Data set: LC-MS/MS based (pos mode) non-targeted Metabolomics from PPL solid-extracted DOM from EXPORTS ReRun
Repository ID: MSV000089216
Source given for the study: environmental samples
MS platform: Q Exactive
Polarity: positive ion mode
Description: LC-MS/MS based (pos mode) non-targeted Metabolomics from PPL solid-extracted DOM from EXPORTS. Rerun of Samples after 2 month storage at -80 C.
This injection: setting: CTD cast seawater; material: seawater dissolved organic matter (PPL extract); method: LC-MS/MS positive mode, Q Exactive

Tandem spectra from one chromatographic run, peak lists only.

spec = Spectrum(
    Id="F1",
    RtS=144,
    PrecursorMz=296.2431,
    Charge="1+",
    peaks=[(57.0706, 8), (59.0498, 3), (74.0970, 100), (124.0754, 2), (149.0958, 2), (161.0954, 3), (162.1026, 36), (165.0902, 4), (192.1006, 3), (204.1013, 4), (218.0805, 3), (232.0956, 4), (236.0904, 2), (250.1069, 6), (250.1436, 3), (278.0666, 3), (278.1015, 7), (278.1428, 4)]
)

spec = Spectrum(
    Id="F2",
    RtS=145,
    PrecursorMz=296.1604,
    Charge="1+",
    peaks=[(57.0707, 2), (69.0340, 1), (74.0970, 24), (89.0601, 1), (149.0961, 1), (161.0948, 2), (162.1026, 33), (165.0905, 2), (192.1024, 1), (208.1333, 1), (232.0959, 1), (236.0910, 1), (250.1076, 2), (250.1434, 1), (260.0903, 1), (278.1025, 3), (278.1477, 3), (296.1593, 100)]
)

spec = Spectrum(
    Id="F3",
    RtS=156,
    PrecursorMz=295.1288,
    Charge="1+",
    peaks=[(105.0699, 22), (119.0857, 23), (131.0851, 24), (133.0650, 24), (133.1013, 23), (147.0803, 34), (159.0805, 27), (161.0594, 31), (161.0961, 44), (175.0751, 36), (177.0915, 24), (189.0908, 34), (203.0705, 31), (206.1180, 22), (231.1024, 33), (249.1209, 26), (277.1165, 54), (295.1281, 100)]
)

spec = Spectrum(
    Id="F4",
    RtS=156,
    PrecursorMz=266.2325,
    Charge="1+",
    peaks=[(57.0706, 9), (74.0970, 100), (195.0916, 10), (206.0824, 3), (220.0966, 3), (234.1112, 7), (248.0906, 6), (248.1275, 4)]
)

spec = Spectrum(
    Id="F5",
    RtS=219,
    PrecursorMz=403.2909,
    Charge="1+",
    peaks=[(57.0707, 6), (74.0970, 100), (75.1003, 7), (83.0494, 4), (183.1172, 5), (185.0956, 4), (213.0919, 4), (215.1061, 4), (217.7659, 7), (239.1071, 5), (241.1212, 5), (249.1256, 4), (251.1074, 5), (255.1017, 5), (293.1175, 4), (303.3217, 4), (311.1298, 5), (339.1223, 5)]
)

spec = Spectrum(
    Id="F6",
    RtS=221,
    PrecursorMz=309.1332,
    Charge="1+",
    peaks=[(74.0970, 65), (105.0703, 56), (119.0858, 55), (133.1012, 67), (145.1009, 67), (159.0805, 61), (161.0960, 89), (173.0966, 68), (175.0753, 58), (175.1122, 78), (189.0910, 89), (201.0910, 57), (203.1064, 79), (217.0851, 63), (217.1222, 59), (217.7587, 60), (245.1174, 100), (291.1303, 70)]
)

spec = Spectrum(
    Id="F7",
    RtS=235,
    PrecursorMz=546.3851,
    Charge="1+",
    peaks=[(57.0706, 13), (57.9976, 2), (74.0971, 100), (77.1022, 3), (111.0443, 3), (171.1396, 3), (303.3167, 3), (521.8097, 3)]
)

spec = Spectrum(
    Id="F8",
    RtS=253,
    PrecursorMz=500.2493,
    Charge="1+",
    peaks=[(57.0706, 11), (74.0970, 100), (123.0805, 2), (303.3181, 3)]
)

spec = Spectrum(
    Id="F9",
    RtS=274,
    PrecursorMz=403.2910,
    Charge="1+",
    peaks=[(74.0970, 100), (75.1002, 4), (81.0705, 4), (83.0495, 4), (135.0811, 4), (169.1009, 4), (183.1616, 6), (218.0257, 13), (223.1115, 5), (223.1483, 4), (227.1063, 4), (251.1085, 4), (297.1479, 4), (311.1273, 3), (311.1641, 3), (339.1594, 4), (357.1301, 4), (357.1731, 4)]
)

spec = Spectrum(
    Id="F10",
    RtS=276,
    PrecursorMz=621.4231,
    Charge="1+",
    peaks=[(74.0971, 100), (89.1066, 3), (147.1854, 8), (183.1624, 49), (185.1593, 8), (242.0547, 3), (245.1169, 4), (268.3322, 4), (299.9482, 3), (303.3228, 4)]
)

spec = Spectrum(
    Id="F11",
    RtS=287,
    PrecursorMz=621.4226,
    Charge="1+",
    peaks=[(67.0551, 2), (67.9342, 3), (74.0970, 100), (147.1855, 10), (183.1622, 48), (185.1596, 10), (303.3194, 3), (308.1151, 2)]
)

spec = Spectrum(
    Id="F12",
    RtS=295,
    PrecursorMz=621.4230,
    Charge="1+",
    peaks=[(55.8999, 2), (57.0704, 3), (74.0970, 100), (86.0962, 2), (147.1854, 8), (183.1622, 49), (185.1592, 12), (519.2104, 2), (524.1143, 2)]
)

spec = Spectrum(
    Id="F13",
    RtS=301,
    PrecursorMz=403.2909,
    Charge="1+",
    peaks=[(57.0706, 4), (74.0970, 100), (83.0494, 5), (93.0700, 3), (135.0798, 4), (147.1856, 4), (183.1622, 6), (211.1115, 4), (216.9484, 18), (251.1425, 3), (265.1213, 4), (283.1324, 3), (293.1165, 3), (297.1492, 4), (311.1260, 3), (339.1600, 5), (357.1711, 5), (385.1642, 3)]
)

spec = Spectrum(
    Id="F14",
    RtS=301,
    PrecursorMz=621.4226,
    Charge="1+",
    peaks=[(74.0970, 100), (95.0493, 2), (147.1855, 10), (157.1499, 2), (183.1624, 48), (185.1600, 11), (203.9258, 2), (217.7638, 13), (217.7908, 6), (303.3130, 2), (308.2545, 2), (325.3923, 2), (431.9470, 2), (581.4800, 3)]
)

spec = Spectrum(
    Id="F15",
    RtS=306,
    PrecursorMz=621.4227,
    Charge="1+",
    peaks=[(74.0971, 100), (147.1857, 12), (183.1624, 51), (185.1597, 14), (217.7791, 13), (303.3342, 2)]
)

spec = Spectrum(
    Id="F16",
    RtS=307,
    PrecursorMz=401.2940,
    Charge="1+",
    peaks=[(57.0707, 4), (74.0970, 100), (75.1004, 4), (135.0807, 2), (147.1855, 3), (161.0956, 2), (173.0962, 2), (183.1622, 10), (203.1068, 3), (204.1757, 8), (205.1784, 11), (218.1377, 9), (267.1390, 2), (297.1485, 2), (309.1493, 2), (355.1513, 2)]
)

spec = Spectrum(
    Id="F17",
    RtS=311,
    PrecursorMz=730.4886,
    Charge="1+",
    peaks=[(74.0971, 100), (147.1861, 13), (183.1624, 79), (185.1592, 14), (292.2277, 5), (294.2257, 3), (403.2924, 3)]
)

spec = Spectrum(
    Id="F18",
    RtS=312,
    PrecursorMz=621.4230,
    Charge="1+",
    peaks=[(57.0704, 2), (74.0971, 100), (147.1854, 8), (183.1623, 47), (185.1592, 12)]
)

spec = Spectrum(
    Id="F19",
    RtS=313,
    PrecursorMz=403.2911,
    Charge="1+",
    peaks=[(57.0706, 4), (74.0971, 100), (121.1014, 3), (135.0801, 3), (147.1856, 4), (171.1167, 3), (173.0958, 4), (183.1616, 8), (185.1589, 4), (213.1266, 4), (217.8955, 9), (279.1386, 3), (311.1638, 3), (339.1189, 3), (339.1585, 5), (357.1305, 3), (367.1532, 3), (385.1665, 3)]
)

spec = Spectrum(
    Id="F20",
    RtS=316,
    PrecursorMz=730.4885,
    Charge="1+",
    peaks=[(74.0970, 100), (147.1857, 13), (183.1624, 87), (185.1595, 18), (217.7442, 13), (292.2290, 2), (294.2245, 3), (303.3226, 3), (401.2929, 3)]
)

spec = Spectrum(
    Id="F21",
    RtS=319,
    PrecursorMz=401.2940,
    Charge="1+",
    peaks=[(57.0706, 6), (74.0970, 100), (75.1005, 2), (121.1016, 2), (135.0805, 2), (147.1856, 3), (157.1010, 3), (173.0968, 2), (183.1624, 11), (201.0915, 2), (211.1106, 2), (225.1288, 3), (267.1380, 3), (295.1324, 3), (327.1575, 3), (355.1514, 3), (383.1464, 3)]
)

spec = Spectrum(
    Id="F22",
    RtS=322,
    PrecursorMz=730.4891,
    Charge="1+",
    peaks=[(74.0971, 100), (147.1857, 14), (183.1624, 89), (185.1592, 17), (292.2268, 3), (294.2238, 3), (403.2863, 2)]
)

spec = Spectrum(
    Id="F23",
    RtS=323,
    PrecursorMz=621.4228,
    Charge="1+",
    peaks=[(74.0971, 100), (147.1856, 10), (183.1624, 50), (185.1599, 10), (220.0584, 4)]
)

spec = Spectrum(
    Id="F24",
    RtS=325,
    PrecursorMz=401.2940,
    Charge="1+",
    peaks=[(57.0707, 4), (74.0971, 100), (75.1005, 3), (95.0861, 2), (119.0858, 3), (143.0852, 2), (147.1859, 4), (173.0962, 3), (183.1625, 15), (204.1750, 2), (205.1784, 4), (253.1223, 3), (255.1383, 2), (281.1201, 2), (286.0106, 2), (303.3280, 3), (383.1452, 2)]
)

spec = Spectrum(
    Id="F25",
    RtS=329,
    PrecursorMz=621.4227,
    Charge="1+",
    peaks=[(74.0970, 100), (147.1856, 9), (183.1623, 50), (185.1595, 13), (218.8475, 3), (218.8727, 5)]
)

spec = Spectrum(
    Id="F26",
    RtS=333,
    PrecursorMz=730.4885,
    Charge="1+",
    peaks=[(74.0970, 100), (147.1855, 13), (183.1622, 82), (185.1592, 17), (218.8053, 7), (292.2260, 4), (294.2249, 2), (403.2904, 2)]
)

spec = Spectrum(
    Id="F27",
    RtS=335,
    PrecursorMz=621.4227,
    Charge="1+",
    peaks=[(74.0971, 100), (147.1857, 11), (183.1624, 47), (185.1596, 11)]
)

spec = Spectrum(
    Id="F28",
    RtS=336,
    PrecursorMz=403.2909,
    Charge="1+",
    peaks=[(57.0706, 3), (74.0970, 100), (131.0861, 2), (147.1855, 3), (157.1011, 2), (159.0805, 2), (159.1163, 2), (183.1623, 7), (185.1597, 4), (218.1301, 7), (237.1279, 2), (251.1424, 2), (311.1644, 3), (331.2090, 15), (339.1590, 3), (385.1635, 3)]
)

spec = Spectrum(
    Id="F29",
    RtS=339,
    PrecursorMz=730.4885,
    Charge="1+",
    peaks=[(74.0970, 100), (147.1858, 12), (183.1624, 84), (185.1594, 18), (292.2288, 4), (294.2247, 3)]
)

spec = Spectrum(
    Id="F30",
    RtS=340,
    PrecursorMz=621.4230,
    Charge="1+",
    peaks=[(74.0970, 100), (147.1855, 10), (183.1622, 52), (185.1592, 14), (218.1875, 7)]
)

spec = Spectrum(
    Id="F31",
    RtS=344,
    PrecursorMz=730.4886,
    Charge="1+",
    peaks=[(74.0970, 100), (147.1857, 14), (183.1623, 88), (185.1591, 17), (292.2278, 3), (294.2257, 2)]
)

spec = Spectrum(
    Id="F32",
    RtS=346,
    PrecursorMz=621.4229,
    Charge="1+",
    peaks=[(57.0704, 2), (74.0970, 100), (147.1856, 9), (183.1623, 50), (185.1589, 11), (218.0691, 4)]
)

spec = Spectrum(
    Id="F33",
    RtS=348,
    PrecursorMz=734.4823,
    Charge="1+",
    peaks=[(74.0971, 100), (86.0960, 3), (147.1860, 18), (183.1622, 64), (184.1649, 4), (185.1594, 58), (211.2316, 3), (294.2253, 4), (405.2856, 4), (636.6309, 3)]
)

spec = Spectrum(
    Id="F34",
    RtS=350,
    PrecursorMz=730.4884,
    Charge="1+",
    peaks=[(57.0705, 2), (74.0970, 100), (147.1857, 15), (183.1623, 72), (185.1595, 15), (292.2272, 3)]
)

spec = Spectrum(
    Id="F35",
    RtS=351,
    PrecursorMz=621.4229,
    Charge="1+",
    peaks=[(57.0707, 2), (74.0971, 100), (147.1857, 9), (183.1624, 51), (185.1596, 14), (218.1677, 4)]
)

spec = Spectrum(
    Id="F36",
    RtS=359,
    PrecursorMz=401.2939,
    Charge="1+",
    peaks=[(74.0971, 100), (147.1855, 2), (171.1170, 2), (183.1625, 12), (303.3266, 2)]
)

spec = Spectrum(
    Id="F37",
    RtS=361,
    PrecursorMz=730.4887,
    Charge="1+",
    peaks=[(74.0970, 100), (147.1857, 13), (183.1623, 82), (185.1594, 15), (292.2285, 6), (294.2250, 3), (403.2910, 3)]
)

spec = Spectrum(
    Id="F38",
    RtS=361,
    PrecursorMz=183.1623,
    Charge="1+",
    peaks=[(57.0706, 10), (72.9376, 6), (74.0971, 100), (81.0704, 3), (90.9477, 3), (95.0861, 3), (98.9847, 3), (109.0651, 3), (113.9642, 11), (123.0802, 6), (131.9743, 4), (141.9592, 2), (155.0850, 5), (155.9748, 4), (159.9455, 3), (159.9689, 4), (165.0913, 2), (168.0932, 6)]
)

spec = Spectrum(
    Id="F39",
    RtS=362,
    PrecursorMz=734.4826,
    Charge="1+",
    peaks=[(74.0971, 100), (147.1857, 16), (179.0260, 2), (183.1622, 48), (184.1654, 5), (185.1594, 48), (225.2604, 2), (245.0848, 2), (294.2248, 4), (597.5002, 2), (605.0061, 2)]
)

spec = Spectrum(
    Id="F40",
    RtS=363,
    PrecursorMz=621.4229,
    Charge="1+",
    peaks=[(74.0970, 100), (147.1857, 9), (183.1624, 52), (185.1594, 12)]
)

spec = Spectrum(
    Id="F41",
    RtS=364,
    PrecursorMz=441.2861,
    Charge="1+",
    peaks=[(57.0706, 4), (58.0658, 12), (74.0970, 47), (181.0648, 100), (218.7648, 3), (238.1226, 36), (266.1174, 83), (351.1704, 10)]
)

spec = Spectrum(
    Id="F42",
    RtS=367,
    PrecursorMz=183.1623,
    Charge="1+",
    peaks=[(57.0706, 8), (67.0548, 3), (72.9375, 6), (74.0971, 100), (90.9483, 3), (91.0547, 3), (95.0858, 3), (99.0443, 3), (113.9638, 12), (123.0806, 4), (131.9747, 6), (137.0595, 3), (137.0958, 4), (151.0953, 7), (155.0852, 5), (155.9744, 4), (159.9698, 3), (168.0931, 4)]
)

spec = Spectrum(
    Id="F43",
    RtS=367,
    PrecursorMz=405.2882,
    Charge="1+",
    peaks=[(57.0705, 4), (74.0970, 100), (107.0859, 4), (119.0855, 5), (133.1012, 5), (135.0804, 4), (159.1163, 5), (163.0763, 4), (183.1625, 6), (185.1584, 7), (197.0959, 5), (197.1331, 5), (203.1060, 5), (215.1061, 5), (218.1344, 19), (243.1369, 4), (299.1649, 4), (303.3332, 4)]
)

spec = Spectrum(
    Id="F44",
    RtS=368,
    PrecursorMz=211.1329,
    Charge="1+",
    peaks=[(69.0703, 4), (71.0497, 19), (95.0856, 5), (107.0856, 7), (111.0445, 22), (123.0807, 100), (125.0964, 16), (127.0750, 5), (141.0904, 7), (151.0755, 5), (151.1116, 15), (153.0911, 73), (155.0849, 4), (165.1275, 14), (169.1005, 4), (183.1154, 5), (193.1223, 11), (211.1319, 79)]
)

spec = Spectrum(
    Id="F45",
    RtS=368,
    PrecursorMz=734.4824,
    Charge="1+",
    peaks=[(74.0970, 100), (90.0824, 2), (147.1855, 13), (183.1623, 49), (184.1651, 3), (185.1594, 46), (217.9018, 16), (231.8808, 2), (294.2255, 4), (404.9418, 2), (632.9202, 2)]
)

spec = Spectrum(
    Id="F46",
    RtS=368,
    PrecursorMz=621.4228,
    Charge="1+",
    peaks=[(74.0970, 100), (147.1857, 10), (183.1623, 49), (185.1594, 13)]
)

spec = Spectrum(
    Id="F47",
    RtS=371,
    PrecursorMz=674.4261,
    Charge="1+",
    peaks=[(69.9670, 4), (74.0970, 100), (147.1853, 5), (183.1623, 58), (184.0746, 4), (185.1591, 10), (218.0516, 9), (218.0780, 24), (303.3194, 6)]
)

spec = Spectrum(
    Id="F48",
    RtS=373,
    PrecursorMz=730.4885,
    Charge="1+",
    peaks=[(74.0970, 100), (147.1856, 13), (183.1623, 92), (185.1592, 17), (292.2278, 5), (294.2245, 3), (401.2899, 3), (403.2890, 3)]
)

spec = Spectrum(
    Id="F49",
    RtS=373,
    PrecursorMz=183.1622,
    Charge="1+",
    peaks=[(57.0706, 10), (72.9378, 5), (74.0970, 100), (81.0702, 2), (113.9641, 11), (123.0445, 2), (123.0804, 3), (131.9739, 4), (137.0600, 3), (137.0959, 3), (155.0854, 6), (155.9751, 3), (159.9460, 2), (159.9695, 4), (168.0928, 5), (177.9572, 3)]
)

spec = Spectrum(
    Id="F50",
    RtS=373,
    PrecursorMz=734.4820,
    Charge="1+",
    peaks=[(74.0970, 100), (147.1857, 10), (183.1624, 49), (184.1657, 4), (185.1594, 50), (222.0449, 4), (222.0700, 4), (233.8020, 2)]
)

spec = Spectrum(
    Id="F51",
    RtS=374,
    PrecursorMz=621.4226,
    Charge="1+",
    peaks=[(57.0705, 2), (74.0970, 100), (147.1857, 10), (183.1623, 57), (185.1593, 14), (303.3403, 2)]
)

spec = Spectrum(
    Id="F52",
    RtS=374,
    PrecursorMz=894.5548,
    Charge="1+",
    peaks=[(74.0970, 83), (147.1860, 20), (178.9946, 5), (183.1622, 100), (185.1588, 32), (218.0082, 33), (243.0649, 4), (292.2276, 10), (303.3374, 8), (401.2928, 14), (403.2914, 28), (519.8562, 5), (661.5798, 5), (753.5599, 4)]
)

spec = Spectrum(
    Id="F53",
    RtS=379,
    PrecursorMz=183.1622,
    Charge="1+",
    peaks=[(57.0706, 10), (72.9378, 4), (74.0970, 100), (81.0705, 3), (90.9484, 2), (95.0861, 2), (109.0652, 2), (113.9640, 12), (131.9742, 5), (137.0958, 3), (141.9584, 2), (155.0852, 5), (155.9751, 4), (159.9691, 3), (168.0930, 4), (177.9568, 3)]
)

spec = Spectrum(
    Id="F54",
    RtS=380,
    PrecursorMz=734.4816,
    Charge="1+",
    peaks=[(57.0705, 2), (74.0970, 100), (147.1855, 14), (183.1623, 52), (184.1654, 3), (185.1590, 49), (186.1603, 3), (200.1434, 2), (215.1273, 2), (217.7939, 18), (294.2241, 5), (303.3401, 4), (316.3594, 2), (330.9579, 2), (403.2900, 2), (405.2936, 2), (478.8041, 2), (609.4369, 2)]
)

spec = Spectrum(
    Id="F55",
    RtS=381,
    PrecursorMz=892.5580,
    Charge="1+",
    peaks=[(74.0970, 74), (121.8854, 4), (147.1854, 11), (183.1622, 100), (185.1594, 14), (219.1822, 8), (219.2067, 8), (252.0153, 3), (292.2299, 6), (303.3324, 5), (401.2939, 22), (403.2911, 11)]
)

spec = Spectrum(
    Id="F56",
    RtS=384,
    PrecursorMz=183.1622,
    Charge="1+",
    peaks=[(56.9428, 2), (57.0706, 8), (72.9376, 4), (74.0970, 100), (90.9481, 2), (95.0859, 4), (109.0650, 2), (113.9641, 12), (123.0807, 3), (131.9740, 6), (137.0595, 2), (137.0962, 2), (141.9583, 2), (155.0857, 4), (155.9751, 4), (159.9688, 3), (168.0932, 4)]
)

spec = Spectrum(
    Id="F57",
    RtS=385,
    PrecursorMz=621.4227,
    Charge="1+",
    peaks=[(74.0970, 100), (147.1855, 10), (183.1623, 51), (185.1594, 12)]
)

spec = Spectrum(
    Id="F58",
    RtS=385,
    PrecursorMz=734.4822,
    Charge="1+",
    peaks=[(74.0970, 100), (75.1005, 2), (147.1860, 13), (183.1624, 53), (184.1663, 3), (185.1592, 52), (217.8006, 15), (294.2251, 5), (303.3305, 3), (344.7555, 2), (403.2921, 4), (405.2867, 3)]
)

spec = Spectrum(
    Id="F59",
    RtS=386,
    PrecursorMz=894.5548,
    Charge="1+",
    peaks=[(74.0970, 76), (84.0095, 3), (101.8951, 3), (147.1859, 15), (183.1624, 100), (185.1596, 33), (292.2279, 8), (294.2235, 7), (401.2928, 18), (402.2928, 3), (403.2916, 26), (405.2865, 5), (513.8636, 3), (533.8846, 3), (749.2057, 3), (803.2938, 3)]
)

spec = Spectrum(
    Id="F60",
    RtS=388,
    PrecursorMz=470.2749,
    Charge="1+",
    peaks=[(57.0706, 11), (74.0970, 100), (85.0977, 2), (218.1743, 14), (277.8966, 2), (303.3253, 3)]
)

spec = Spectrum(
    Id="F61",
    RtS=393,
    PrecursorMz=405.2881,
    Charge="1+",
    peaks=[(57.0708, 4), (74.0971, 100), (75.1004, 4), (81.0705, 4), (83.0493, 3), (95.0860, 3), (119.0854, 4), (147.1860, 3), (149.0970, 4), (157.1020, 3), (173.0966, 4), (183.1624, 3), (185.1594, 5), (217.7548, 15), (303.3221, 3), (309.1490, 4), (359.1866, 3), (387.1803, 4)]
)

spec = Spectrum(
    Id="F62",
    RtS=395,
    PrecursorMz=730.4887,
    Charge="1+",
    peaks=[(74.0971, 100), (147.1857, 15), (183.1623, 84), (185.1593, 17), (292.2284, 4), (294.2262, 2), (401.2955, 3), (403.2924, 2)]
)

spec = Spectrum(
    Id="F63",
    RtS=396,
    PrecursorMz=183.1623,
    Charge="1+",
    peaks=[(57.0706, 9), (72.9376, 4), (74.0971, 100), (81.0702, 4), (91.0545, 2), (95.0859, 4), (113.9641, 11), (123.0805, 3), (131.9741, 6), (155.0854, 3), (155.9747, 4), (159.9693, 3), (168.0922, 2)]
)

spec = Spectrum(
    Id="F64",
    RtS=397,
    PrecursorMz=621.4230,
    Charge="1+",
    peaks=[(74.0970, 100), (147.1856, 11), (183.1623, 53), (185.1593, 12), (217.7838, 3)]
)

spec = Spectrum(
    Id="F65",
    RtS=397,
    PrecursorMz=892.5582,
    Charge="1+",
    peaks=[(65.0226, 3), (74.0970, 73), (92.0541, 3), (147.1853, 12), (183.1624, 100), (185.1594, 16), (190.7856, 3), (197.8600, 3), (217.7479, 8), (217.7746, 14), (292.2278, 7), (303.3378, 4), (390.9650, 3), (401.2939, 27), (403.2919, 17)]
)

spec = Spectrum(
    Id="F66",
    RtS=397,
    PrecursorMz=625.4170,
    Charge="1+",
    peaks=[(57.0707, 3), (58.8941, 2), (74.0971, 100), (75.1003, 6), (147.1855, 10), (183.1624, 19), (185.1593, 34), (203.0749, 2), (331.0534, 2), (367.9649, 2), (478.0385, 2)]
)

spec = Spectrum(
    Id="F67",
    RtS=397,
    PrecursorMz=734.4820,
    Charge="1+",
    peaks=[(74.0971, 100), (75.1002, 5), (147.1857, 13), (183.1623, 47), (185.1593, 43), (186.1624, 3), (219.0234, 8), (294.2234, 5), (403.2872, 3), (405.2857, 2)]
)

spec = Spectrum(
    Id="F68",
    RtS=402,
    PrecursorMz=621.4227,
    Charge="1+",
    peaks=[(74.0970, 100), (147.1857, 10), (183.1623, 58), (185.1593, 14)]
)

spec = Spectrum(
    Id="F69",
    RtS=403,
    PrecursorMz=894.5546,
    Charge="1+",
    peaks=[(70.9391, 3), (74.0970, 83), (147.1860, 15), (152.8293, 2), (183.1622, 100), (184.1652, 3), (185.1594, 32), (217.9994, 17), (282.8689, 3), (292.2274, 6), (294.2257, 8), (401.2936, 17), (403.2915, 23), (405.2883, 6), (516.1862, 2)]
)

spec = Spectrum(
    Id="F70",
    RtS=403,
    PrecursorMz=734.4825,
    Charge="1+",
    peaks=[(74.0970, 100), (75.1003, 4), (147.1856, 15), (183.1622, 49), (184.1648, 4), (185.1592, 45), (219.1708, 2), (219.1968, 6), (294.2255, 3), (403.2885, 3)]
)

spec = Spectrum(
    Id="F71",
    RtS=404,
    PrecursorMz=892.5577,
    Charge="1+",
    peaks=[(74.0971, 65), (110.0154, 5), (135.0936, 4), (147.1856, 14), (183.1623, 100), (185.1590, 16), (208.7815, 3), (216.9427, 42), (290.8745, 3), (292.2273, 9), (303.3364, 10), (304.7946, 4), (401.2941, 27), (403.2902, 17), (418.4868, 4), (539.7812, 4), (671.8996, 4), (707.3690, 4)]
)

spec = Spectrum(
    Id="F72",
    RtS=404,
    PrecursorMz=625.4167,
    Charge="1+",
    peaks=[(74.0971, 100), (75.1003, 6), (147.1853, 7), (164.8903, 2), (183.1621, 20), (185.1593, 33), (619.5833, 2)]
)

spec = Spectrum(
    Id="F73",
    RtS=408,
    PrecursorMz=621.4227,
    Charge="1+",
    peaks=[(74.0971, 100), (147.1857, 11), (183.1623, 53), (185.1593, 13)]
)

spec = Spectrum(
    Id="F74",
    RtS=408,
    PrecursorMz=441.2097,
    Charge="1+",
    peaks=[(74.0970, 31), (75.1004, 6), (145.1010, 3), (303.3227, 4), (439.4211, 3), (441.2098, 100)]
)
